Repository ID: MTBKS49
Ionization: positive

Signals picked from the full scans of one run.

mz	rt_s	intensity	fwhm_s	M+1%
676.267	916	6.4e1	4	-
349.126	916	6.3e1	7	-
884.972	916	5.7e1	6	-
951.553	916	5.6e1	4	-
337.269	916	4.9e1	15	-
1261.550	916	4.4e1	4	72
542.389	916	4.4e1	5	-
639.265	916	1.8e2	13	66
804.486	916	1.7e2	6	-
595.002	916	1.6e2	8	93
758.413	916	1.4e2	8	-
789.927	916	1.2e2	7	-
595.814	916	1.2e2	6	-
805.501	916	1.0e2	5	-
591.477	916	7.6e1	6	-
597.291	916	7.5e1	4	-
879.543	916	7.2e1	8	88
690.278	916	4.4e1	7	-
1181.500	916	4.3e1	3	-
519.370	917	1.9e2	5	-
775.420	917	1.7e2	6	-
607.265	917	1.6e2	9	-
608.262	917	1.4e2	8	-
751.379	917	1.2e2	8	-
593.984	917	1.2e2	6	-
869.377	917	8.9e1	9	-
724.410	917	8.8e1	6	-
886.409	917	8.2e1	4	-
1185.533	917	7.4e1	7	-
799.939	917	7.3e1	3	-
703.472	917	6.2e1	4	-
678.355	917	6.0e1	8	-
349.130	917	5.5e1	5	-
733.365	917	5.3e1	7	-
572.457	917	4.5e1	4	-
963.320	917	4.3e1	5	-
609.265	917	1.9e2	9	-
770.460	917	1.7e2	5	-
752.446	917	1.6e2	5	-
735.390	917	1.2e2	9	-
593.005	917	1.1e2	5	-
517.373	917	9.3e1	6	36
867.403	917	9.2e1	7	-
700.423	917	7.8e1	8	-
706.388	917	5.6e1	5	-
680.271	917	5.5e1	4	-
545.382	917	4.9e1	3	-
276.263	918	1.3e2	10	-
887.378	918	7.2e1	4	-
594.666	918	7.1e1	3	-
712.437	918	6.8e1	5	-
757.556	918	5.2e1	5	-
857.407	918	5.1e1	4	-
866.555	918	4.4e1	7	-
101.007	918	4.1e1	4	-
593.634	918	4.1e1	3	-
677.364	918	1.2e2	4	56
823.526	918	1.1e2	8	-
718.399	918	9.2e1	6	-
615.251	918	6.3e1	7	-
685.255	918	6.2e1	4	-
740.488	918	4.2e1	4	-
643.266	919	1.7e2	13	-
282.273	919	7.3e1	17	-
850.533	919	6.8e1	7	-
777.439	919	6.7e1	4	-
615.259	919	6.7e1	9	-
726.445	919	6.3e1	9	-
769.393	919	6.3e1	5	-
809.414	919	5.7e1	6	-
701.432	919	5.5e1	6	-
404.224	919	4.5e1	6	-
597.424	919	1.1e2	3	-
610.268	919	1.1e2	9	-
660.401	919	6.1e1	3	-
649.196	919	4.6e1	3	-
643.457	919	4.4e1	3	-
117.962	919	4.2e1	8	-
727.465	920	1.4e2	7	-
719.416	920	1.2e2	8	48
1000.606	920	1.2e2	8	-
611.279	921	1.8e2	8	49
769.547	921	1.7e2	10	-
615.418	921	1.4e2	3	-
597.410	921	1.3e2	7	-
728.469	921	1.2e2	6	-
753.401	921	7.6e1	5	-
644.274	921	5.7e1	4	-
1005.566	921	1.8e2	8	62
808.536	921	1.6e2	12	59
631.449	921	1.1e2	3	-
401.196	921	7.9e1	7	-
834.461	921	7.7e1	6	-
704.416	921	7.2e1	7	-
117.959	921	4.3e1	10	-
800.970	921	4.3e1	7	-
738.425	922	1.0e2	2	-
669.284	922	1.0e2	5	-
425.202	922	9.8e1	5	-
1006.564	922	8.8e1	6	62
